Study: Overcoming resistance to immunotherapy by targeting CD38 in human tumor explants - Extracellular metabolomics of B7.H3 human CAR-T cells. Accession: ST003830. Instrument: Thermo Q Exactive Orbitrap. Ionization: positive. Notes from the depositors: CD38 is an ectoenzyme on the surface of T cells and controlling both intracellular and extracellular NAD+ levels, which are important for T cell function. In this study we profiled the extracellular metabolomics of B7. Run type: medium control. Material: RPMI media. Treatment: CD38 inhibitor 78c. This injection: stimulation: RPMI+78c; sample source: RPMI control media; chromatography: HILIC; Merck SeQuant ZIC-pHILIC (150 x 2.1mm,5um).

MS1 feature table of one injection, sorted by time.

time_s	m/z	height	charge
496	158.056	5.5e5	-
496	166.044	5.0e5	-
496	141.030	3.4e5	-
497	74.024	2.6e6	-
497	231.145	1.7e6	-
497	166.045	1.7e6	-
497	166.063	8.5e5	-
497	855.942	4.0e5	-
497	245.077	3.6e5	-
498	238.071	2.9e6	1
498	309.127	2.9e6	-
498	204.009	1.2e6	-
498	226.071	1.2e6	-
498	950.600	9.3e5	-
498	331.099	6.2e5	-
498	457.149	5.9e5	-
498	174.063	4.6e5	-
499	142.074	2.2e6	-
499	167.053	2.0e6	-
499	75.026	1.9e6	-
499	229.130	1.7e6	-
499	330.059	1.5e6	-
499	951.157	1.0e6	-
499	697.995	9.2e5	3
499	377.141	5.1e5	-
499	856.041	4.6e5	-
499	194.049	3.8e5	-
499	210.017	3.5e5	-
499	354.103	3.5e5	-
500	291.640	3.1e6	-
500	123.041	2.0e6	-
500	242.066	2.0e6	1
500	154.044	9.0e5	-
500	194.118	8.9e5	-
500	950.489	5.9e5	-
500	171.064	3.7e5	-
502	255.134	5.9e5	-
503	304.087	3.2e6	1
503	309.042	2.9e6	1
503	287.060	2.7e6	-
503	395.133	2.1e6	1
503	373.151	9.7e5	-
503	408.061	7.5e5	-
503	499.108	6.8e5	-
503	300.645	6.8e5	-
503	394.137	5.5e5	-
503	296.098	5.5e5	-
503	494.152	5.2e5	-
503	390.178	4.2e5	-
503	498.112	4.1e5	-
503	407.064	3.7e5	-
503	382.064	3.7e5	-
503	301.140	3.5e5	-
503	493.156	3.4e5	-
504	440.157	2.3e6	1
504	308.046	7.4e5	-
504	303.090	7.4e5	-
504	251.039	6.7e5	-
504	387.020	6.1e5	-
504	163.072	4.9e5	-
505	279.119	1.4e6	1
505	225.048	9.1e5	-
505	286.064	5.9e5	-
506	137.035	9.4e5	-
506	213.088	8.2e5	-
506	218.077	6.4e5	-
506	226.082	5.6e5	-
506	199.083	5.3e5	-
506	188.103	3.7e5	-
506	384.167	3.7e5	-
507	185.056	3.3e6	1
507	276.144	2.3e6	1
507	167.045	1.2e6	-
507	333.093	1.1e6	-
507	228.196	1.1e6	-
507	158.154	8.6e5	-
507	169.061	7.7e5	-
507	385.136	7.1e5	-
507	227.066	5.5e5	-
507	252.108	5.4e5	-
507	196.061	4.7e5	-
507	275.135	4.1e5	-
507	190.119	3.7e5	-
509	321.093	4.4e5	-
509	177.088	3.9e5	-
510	256.093	3.1e6	1
510	229.082	2.5e6	1
510	250.092	2.2e6	1
510	160.061	1.8e6	-
510	222.097	1.7e6	-
510	127.050	1.6e6	-
510	258.110	1.1e6	-
510	207.098	7.7e5	-
510	130.098	5.8e5	-
510	293.098	3.9e5	-
511	129.066	1.9e6	-
511	298.094	1.1e6	-
511	349.092	1.0e6	-
511	303.119	6.5e5	-
511	327.109	6.4e5	-
511	186.160	3.8e5	-
511	209.004	3.6e5	-
511	303.050	3.6e5	-
512	114.092	3.4e6	-
512	189.087	3.1e6	1
512	275.088	2.1e6	-
512	143.045	1.7e6	-
512	405.190	1.6e6	1
512	172.061	1.2e6	-
512	261.156	7.0e5	-
512	166.071	6.6e5	-
512	326.089	6.0e5	-
512	164.056	5.3e5	-
512	164.092	3.8e5	-
512	181.061	3.5e5	-
513	178.071	3.7e6	1
513	134.081	3.1e6	-
513	239.139	2.9e6	1
513	147.077	2.7e6	-
513	262.129	2.2e6	1
513	287.135	1.4e6	-
513	150.066	9.0e5	-
513	199.072	8.1e5	-
513	228.098	7.9e5	-
513	325.052	7.6e5	-
513	698.663	6.4e5	-
513	260.124	5.4e5	-
513	142.050	5.4e5	-
513	377.086	5.1e5	-
513	216.087	5.1e5	-
513	357.141	4.4e5	-
513	112.039	4.2e5	-
513	392.121	4.1e5	-
513	208.082	3.9e5	-
513	102.091	3.7e5	-
513	154.098	3.4e5	-
514	246.097	3.6e6	1
514	235.093	3.1e6	1
514	241.130	2.8e6	1
514	347.076	2.0e6	-
514	393.118	1.4e6	-
514	372.131	8.9e5	-
514	233.063	7.2e5	-
514	363.050	6.6e5	-
514	248.077	6.2e5	-
514	220.082	5.9e5	-
514	140.071	5.2e5	-
514	128.034	4.2e5	-
514	275.124	3.8e5	-
514	346.079	3.8e5	-
514	174.040	3.7e5	-
514	289.056	3.6e5	-
515	120.081	3.5e6	-
515	150.059	3.3e6	-
515	86.097	2.6e6	-
515	307.026	2.3e6	-
515	122.085	1.8e6	-
515	201.087	1.7e6	-
515	204.087	1.4e6	-
515	198.088	1.3e6	-
515	286.140	1.2e6	-
515	335.106	1.1e6	-
515	388.163	1.0e6	-
515	133.032	1.0e6	-
515	215.067	7.9e5	-
515	382.152	7.0e5	-
515	306.030	6.9e5	-
515	109.076	5.8e5	-
515	305.098	5.6e5	-
515	183.087	5.5e5	-
515	205.097	5.3e5	-
515	470.168	5.1e5	-
515	375.071	4.8e5	-
515	304.101	4.5e5	-
515	213.094	4.3e5	-
515	302.098	4.1e5	-
515	262.092	3.8e5	-
515	146.045	3.7e5	-
515	276.072	3.5e5	-
517	187.108	3.1e6	1
517	370.115	1.5e6	1
517	341.124	1.5e6	-
517	495.078	7.5e5	-
517	446.095	5.3e5	-
517	323.000	4.9e5	-
517	494.080	4.8e5	-
517	369.119	4.6e5	-
517	341.059	4.2e5	-
518	490.121	1.9e6	1
518	156.029	1.6e6	-
518	307.066	9.7e5	-
518	246.061	8.6e5	-
518	489.124	8.3e5	-
518	304.067	4.6e5	-
518	380.048	3.5e5	-
519	301.075	2.5e6	-
519	173.056	1.0e6	-
519	191.067	9.2e5	-
519	368.136	8.3e5	-
519	263.087	7.0e5	-
519	333.099	6.0e5	-
519	315.088	6.0e5	-
519	248.113	5.9e5	-
520	574.196	4.4e5	-
520	147.040	3.7e5	-
521	114.066	3.5e6	-
521	191.103	9.7e5	-
521	273.108	4.2e5	-
522	299.135	7.0e5	-
522	109.029	5.2e5	-
523	351.159	1.7e6	1
523	227.055	4.0e5	-
525	102.055	2.4e6	-
525	503.052	1.8e6	-
525	342.044	1.7e6	-
525	178.086	1.5e6	-
525	192.102	7.8e5	-
525	242.284	7.6e5	-
525	142.123	5.9e5	-
525	238.092	5.0e5	-
525	289.041	4.4e5	-
525	328.114	4.0e5	-
525	153.066	3.5e5	-
526	186.149	1.7e6	-
526	137.046	1.4e6	-
526	287.044	1.3e6	-
526	184.133	7.0e5	-
526	142.087	7.0e5	-
526	718.060	6.2e5	-
526	505.049	5.3e5	-
527	318.130	3.6e6	-
527	219.134	2.2e6	-
527	442.060	1.8e6	-
527	450.048	1.3e6	-
527	166.091	1.0e6	-
527	170.118	8.6e5	-
527	552.060	7.5e5	-
527	124.039	5.5e5	-
527	723.053	3.8e5	-
527	174.113	3.5e5	-
528	156.069	2.8e6	-
528	282.064	2.5e6	-
528	495.063	1.5e6	-
528	395.048	1.2e6	-
528	712.068	1.2e6	-
528	605.064	1.1e6	-
528	216.098	1.1e6	-
528	385.136	8.7e5	-
528	237.108	7.8e5	-
528	172.072	7.6e5	-
528	488.179	7.5e5	-
528	234.149	5.7e5	-
528	189.985	4.9e5	-
529	285.047	2.4e6	-
529	179.041	2.0e6	-
529	332.095	1.5e6	-
529	283.050	1.4e6	-
529	120.060	7.9e5	-
529	198.113	6.3e5	-
529	113.035	5.0e5	-
529	79.450	4.4e5	-
530	310.113	2.6e6	1
530	393.051	1.7e6	-
530	140.082	1.6e6	-
530	714.065	1.5e6	-
530	721.055	1.4e6	-
530	110.067	1.3e6	-
530	554.057	1.1e6	-
530	104.100	1.1e6	-
530	550.064	8.1e5	-
530	214.144	8.0e5	-
530	397.046	5.2e5	-
530	79.006	5.1e5	-
530	168.066	4.8e5	-
530	98.060	4.7e5	-
532	336.053	3.1e6	-
532	448.051	3.0e6	-
532	707.076	2.4e6	-
532	292.103	1.9e6	-
532	93.045	1.5e6	-
532	107.066	1.3e6	-
532	293.160	1.1e6	-
532	132.055	9.8e5	-
532	258.156	9.4e5	-
532	181.038	7.8e5	-
532	79.229	7.3e5	-
532	194.081	6.8e5	-
532	79.228	5.7e5	-
532	79.451	5.7e5	-
532	79.007	5.6e5	-
532	383.116	5.1e5	-
532	154.050	4.7e5	-
533	132.083	3.1e6	-
533	391.054	2.4e6	-
533	139.098	2.3e6	-
533	177.044	2.0e6	-
533	132.107	1.9e6	-
533	607.060	1.3e6	-
533	78.067	9.8e5	-
533	184.074	9.5e5	-
533	658.067	8.1e5	-
533	115.050	8.0e5	-
533	121.063	7.9e5	-
533	304.046	7.2e5	-
533	135.096	7.0e5	-
533	154.061	5.4e5	-
533	79.673	3.7e5	-
534	112.087	2.2e6	-
534	263.146	1.8e6	-
534	82.053	1.3e6	-
534	389.057	1.1e6	-
534	117.076	8.0e5	-
535	104.078	2.7e6	-
535	156.085	2.3e6	-
535	446.160	1.6e6	-
535	104.118	1.2e6	-
535	104.115	1.1e6	-
535	188.128	1.0e6	-
535	660.063	9.7e5	-
535	139.050	9.6e5	-
535	194.033	8.8e5	-
535	156.091	7.9e5	-
535	91.736	5.4e5	-
535	212.103	5.1e5	-
535	236.998	4.2e5	-
535	72.056	3.6e5	-
536	164.085	3.3e6	-
536	133.063	3.2e6	-
536	291.160	3.0e6	-
536	233.077	2.2e6	-
536	156.066	1.8e6	-
536	156.024	1.8e6	-
536	111.069	1.6e6	-
536	187.070	1.5e6	-
536	158.084	1.3e6	-
536	104.095	1.2e6	-
536	138.066	1.1e6	-
536	81.045	1.1e6	-
536	110.068	9.5e5	-
536	336.087	7.3e5	-
536	453.160	6.7e5	-
536	204.098	6.6e5	-
536	80.050	5.2e5	-
537	202.108	3.0e6	-
537	156.130	1.5e6	-
537	163.098	1.1e6	-
537	179.037	9.2e5	-
537	129.055	8.3e5	-
537	156.056	8.3e5	-
537	488.179	8.1e5	-
537	280.092	7.1e5	-
537	160.061	5.4e5	-
537	156.102	5.3e5	-
538	196.097	3.5e6	-
538	132.106	2.0e6	-
538	320.115	1.8e6	-
538	184.097	1.4e6	-
538	582.273	1.3e6	-
538	190.119	1.3e6	-
538	220.118	1.2e6	-
538	149.071	8.2e5	-
538	118.066	8.1e5	-
538	266.109	8.1e5	-
538	259.140	6.9e5	-
538	319.118	6.0e5	-
538	214.108	5.8e5	-
538	81.034	5.1e5	-
538	199.108	4.3e5	-
540	196.064	2.4e6	-
540	132.025	1.9e6	-
540	181.097	8.7e5	-
541	500.179	2.4e6	1
541	172.097	8.4e5	-
541	167.082	8.1e5	-
541	499.183	6.6e5	-
541	803.847	5.3e5	2
541	232.118	4.9e5	-
542	239.017	9.1e5	-
542	318.080	7.9e5	-
542	371.134	6.6e5	-
542	202.082	6.0e5	-
542	149.024	5.5e5	-
542	282.041	5.0e5	-
542	131.082	4.5e5	-
542	214.144	4.2e5	-
542	254.102	3.5e5	-
543	273.108	3.3e6	1
543	148.043	2.6e6	-
543	174.076	2.3e6	-
543	372.131	2.2e6	-
543	296.098	2.0e6	-
543	237.108	1.2e6	-
543	458.168	1.1e6	-
543	196.107	4.7e5	-
543	393.060	4.2e5	-
543	192.087	3.8e5	-
544	377.086	2.1e6	-
544	369.088	1.0e6	-
544	188.092	9.2e5	-
544	230.096	9.0e5	-
